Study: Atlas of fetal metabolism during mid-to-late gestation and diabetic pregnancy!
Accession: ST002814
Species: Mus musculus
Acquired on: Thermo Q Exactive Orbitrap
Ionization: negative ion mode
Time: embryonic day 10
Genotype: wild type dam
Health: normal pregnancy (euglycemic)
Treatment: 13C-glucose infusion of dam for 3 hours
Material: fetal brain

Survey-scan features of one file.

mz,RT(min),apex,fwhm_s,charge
230.027,5.10,1.7e4,13,-
70.028,5.10,1.5e4,13,-
203.091,5.10,1.4e4,26,-
254.015,5.15,2.6e5,16,-
203.066,5.15,1.8e5,22,1
338.072,5.15,1.1e5,13,-
189.039,5.15,1.0e5,19,-
146.091,5.15,5.5e4,22,-
146.065,5.15,5.2e4,22,-
154.050,5.15,2.3e4,28,-
215.837,5.15,2.2e4,19,-
206.076,5.15,2.0e4,16,-
182.056,5.15,1.8e4,19,-
253.216,5.15,1.7e4,79,-
256.094,5.15,1.7e4,22,-
126.904,5.20,2.3e5,22,-
182.988,5.20,9.5e4,35,-
155.045,5.20,8.4e4,31,-
337.043,5.20,6.5e4,28,1
316.116,5.20,4.9e4,25,-
425.109,5.20,4.8e4,19,-
368.072,5.20,4.5e4,15,-
284.015,5.20,3.7e4,15,-
184.932,5.20,3.3e4,134,-
94.991,5.20,2.5e4,63,-
185.021,5.20,1.7e4,19,-
193.035,5.20,1.3e4,19,-
346.090,5.26,2.3e5,19,1
344.074,5.26,1.4e5,15,-
403.111,5.26,1.4e5,15,-
80.973,5.26,1.4e5,12,-
390.080,5.26,1.1e5,37,-
420.127,5.26,1.1e5,41,-
199.017,5.26,8.3e4,28,-
136.039,5.26,5.7e4,28,-
437.168,5.26,4.5e4,37,-
389.084,5.26,4.1e4,22,-
516.160,5.26,3.3e4,12,-
182.930,5.26,3.3e4,56,-
392.078,5.26,3.1e4,15,-
355.054,5.26,2.8e4,18,-
355.090,5.26,2.6e4,18,-
127.014,5.26,1.7e4,47,-
198.004,5.26,1.6e4,38,-
121.049,5.26,1.6e4,15,-
510.958,5.26,1.6e4,31,-
259.129,5.31,1.6e5,31,-
225.033,5.31,1.4e5,34,-
325.035,5.31,1.4e5,18,-
182.990,5.31,1.0e5,69,-
399.001,5.31,6.2e4,18,-
199.053,5.31,6.2e4,31,-
199.058,5.31,5.3e4,19,-
254.995,5.31,4.0e4,37,-
716.206,5.31,3.5e4,15,-
537.087,5.31,3.0e4,18,-
184.989,5.31,2.8e4,37,-
459.174,5.31,2.4e4,18,-
229.107,5.31,2.3e4,31,-
200.002,5.31,2.0e4,130,-
114.957,5.31,1.7e4,233,-
86.023,5.31,1.7e4,104,-
158.045,5.31,1.7e4,12,-
287.970,5.31,1.7e4,12,-
315.002,5.31,1.6e4,25,-
79.965,5.31,1.5e4,15,-
271.064,5.31,1.2e4,19,-
477.059,5.35,2.1e5,21,1
265.009,5.35,1.0e5,41,-
302.014,5.35,9.5e4,37,-
632.150,5.35,7.6e4,31,-
599.126,5.35,6.9e4,18,-
502.059,5.35,5.9e4,18,-
99.007,5.35,5.7e4,28,-
373.053,5.35,5.5e4,22,-
459.048,5.35,5.5e4,15,-
511.040,5.35,4.4e4,25,-
425.078,5.35,4.0e4,22,-
99.771,5.35,3.7e4,22,-
184.987,5.35,3.7e4,96,-
434.159,5.35,3.4e4,34,-
167.034,5.35,2.4e4,25,-
129.999,5.35,1.9e4,82,-
260.999,5.35,1.6e4,28,-
633.175,5.35,1.4e4,34,-
503.055,5.41,2.0e5,25,1
399.052,5.41,1.7e5,25,1
610.169,5.41,1.5e5,25,1
406.071,5.41,1.1e5,25,-
399.109,5.41,1.0e5,25,-
399.293,5.41,1.0e5,21,-
399.165,5.41,8.8e4,25,-
363.105,5.41,7.6e4,31,-
607.112,5.41,7.6e4,18,-
199.021,5.41,7.6e4,25,-
357.070,5.41,6.3e4,22,1
242.077,5.41,6.2e4,28,-
821.152,5.41,5.9e4,18,-
437.039,5.41,5.4e4,28,-
236.993,5.41,5.3e4,37,-
317.017,5.41,4.6e4,25,-
637.080,5.41,4.5e4,18,-
843.134,5.41,4.2e4,19,-
277.014,5.41,3.7e4,31,-
810.214,5.41,3.1e4,15,-
318.931,5.41,2.6e4,18,-
172.990,5.41,2.4e4,37,-
485.045,5.41,2.4e4,12,-
237.133,5.41,2.0e4,117,-
172.997,5.41,2.0e4,28,-
371.091,5.41,1.7e4,15,-
250.144,5.41,1.7e4,50,-
235.060,5.41,1.6e4,22,-
261.149,5.41,1.5e4,34,-
493.158,5.41,1.5e4,15,-
199.070,5.46,2.5e5,22,1
157.024,5.46,1.3e5,37,-
146.081,5.46,1.1e5,31,-
192.032,5.46,1.1e5,56,-
293.114,5.46,1.0e5,28,1
199.075,5.46,9.5e4,31,-
643.091,5.46,9.3e4,25,-
182.955,5.46,8.5e4,92,-
398.993,5.46,7.8e4,25,-
393.116,5.46,7.0e4,31,-
78.957,5.46,6.9e4,34,-
629.094,5.46,6.6e4,22,-
203.030,5.46,6.3e4,25,-
832.196,5.46,5.1e4,22,-
158.028,5.46,4.0e4,34,-
224.037,5.46,3.8e4,31,-
113.034,5.46,3.6e4,40,-
239.017,5.46,3.5e4,34,-
129.003,5.46,3.5e4,19,-
184.934,5.46,3.5e4,25,-
166.021,5.46,3.2e4,111,-
581.032,5.46,3.1e4,25,-
510.044,5.46,2.9e4,18,-
94.969,5.46,2.4e4,70,-
193.107,5.46,2.2e4,185,-
854.176,5.46,2.1e4,19,-
865.116,5.46,2.1e4,15,-
280.983,5.46,1.9e4,25,-
127.039,5.46,1.7e4,66,-
298.962,5.51,2.5e5,19,-
199.047,5.51,2.1e5,34,-
198.965,5.51,2.1e5,34,1
99.007,5.51,1.1e5,41,-
182.937,5.51,1.0e5,19,-
199.050,5.51,9.7e4,34,-
443.046,5.51,9.7e4,31,-
429.049,5.51,6.0e4,31,-
398.053,5.51,5.2e4,19,-
413.046,5.51,3.8e4,19,-
222.022,5.51,3.5e4,37,-
433.019,5.51,3.4e4,19,-
199.079,5.51,2.9e4,34,-
199.060,5.51,2.7e4,75,-
421.130,5.51,1.9e4,28,-
603.014,5.51,1.9e4,28,-
381.988,5.51,1.8e4,19,-
269.212,5.51,1.6e4,59,-
155.070,5.51,1.3e4,44,-
85.028,5.56,2.0e5,44,-
391.032,5.56,8.3e4,19,-
129.034,5.56,4.7e4,25,-
381.030,5.56,4.1e4,22,-
116.066,5.56,3.4e4,19,-
213.001,5.56,3.0e4,28,-
373.101,5.56,3.0e4,19,-
261.005,5.56,2.9e4,22,-
129.013,5.56,2.5e4,47,-
159.031,5.56,2.0e4,31,-
363.073,5.56,1.9e4,19,-
465.027,5.56,1.8e4,25,-
621.212,5.56,1.7e4,28,-
230.985,5.56,1.7e4,120,-
116.053,5.56,1.2e4,16,-
183.028,5.62,1.1e5,101,-
353.040,5.62,1.1e5,19,-
191.088,5.62,9.9e4,35,-
388.080,5.62,7.8e4,44,-
191.028,5.62,7.2e4,34,-
128.070,5.62,5.9e4,28,-
261.012,5.62,5.9e4,44,-
185.027,5.62,3.7e4,63,-
221.081,5.62,3.1e4,37,-
191.007,5.62,2.9e4,41,-
95.004,5.62,2.8e4,91,-
576.162,5.62,2.7e4,13,-
514.098,5.62,2.3e4,37,-
217.107,5.62,2.2e4,56,-
324.992,5.62,2.2e4,34,-
152.533,5.62,2.0e4,50,-
458.965,5.62,2.0e4,34,-
485.281,5.62,1.9e4,38,-
217.015,5.62,1.7e4,25,-
215.066,5.62,1.7e4,53,-
171.065,5.67,2.6e5,37,1
293.996,5.67,1.5e5,38,-
